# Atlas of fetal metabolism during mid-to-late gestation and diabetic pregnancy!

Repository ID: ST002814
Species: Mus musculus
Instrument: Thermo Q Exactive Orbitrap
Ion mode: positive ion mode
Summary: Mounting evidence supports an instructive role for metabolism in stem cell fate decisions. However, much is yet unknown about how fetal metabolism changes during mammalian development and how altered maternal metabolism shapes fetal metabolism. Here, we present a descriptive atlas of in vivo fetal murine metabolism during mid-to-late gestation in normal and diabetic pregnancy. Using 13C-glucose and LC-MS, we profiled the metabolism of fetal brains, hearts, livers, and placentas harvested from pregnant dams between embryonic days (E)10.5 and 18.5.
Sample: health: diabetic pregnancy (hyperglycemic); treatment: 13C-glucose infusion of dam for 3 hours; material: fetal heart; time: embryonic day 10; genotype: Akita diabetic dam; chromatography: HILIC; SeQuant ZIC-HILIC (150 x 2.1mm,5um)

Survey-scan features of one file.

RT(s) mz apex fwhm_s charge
895 239.9330 1.3e4 166 -
895 274.9446 1.3e4 99 -
895 173.0175 8.9e3 128 -
895 237.0017 4.4e3 93 -
898 212.1766 2.6e4 45 -
898 212.1313 2.1e4 46 -
898 220.9259 1.8e4 183 -
898 178.9035 9.3e3 103 -
898 215.9742 7.4e3 78 -
898 476.8534 4.4e3 35 -
902 273.9607 3.4e4 107 -
902 297.9612 2.4e4 187 -
902 199.9969 1.0e4 128 -
902 220.9201 7.7e3 99 -
902 438.8413 7.3e3 60 -
902 344.8940 5.1e3 35 -
902 118.1209 4.7e3 64 -
902 458.8874 4.7e3 21 -
906 143.0401 1.0e5 148 -
906 142.9486 9.6e4 183 -
906 122.0069 4.7e4 183 -
906 219.9835 2.7e4 106 -
906 296.9267 2.3e4 53 -
906 195.9834 2.2e4 84 -
906 374.9041 2.1e4 78 -
906 418.8940 1.8e4 78 -
906 180.9045 1.3e4 71 -
906 238.8992 9.8e3 53 -
906 261.9467 9.7e3 114 -
906 196.9675 9.0e3 78 -
906 260.9128 8.6e3 46 -
906 354.0366 8.3e3 193 -
906 202.0692 7.7e3 131 -
906 356.0067 7.1e3 81 -
906 140.9595 6.3e3 125 -
906 219.9302 5.0e3 92 -
909 162.9295 6.2e4 78 -
909 203.9563 4.6e4 84 -
909 340.9164 1.9e4 46 -
909 212.0119 1.7e4 44 -
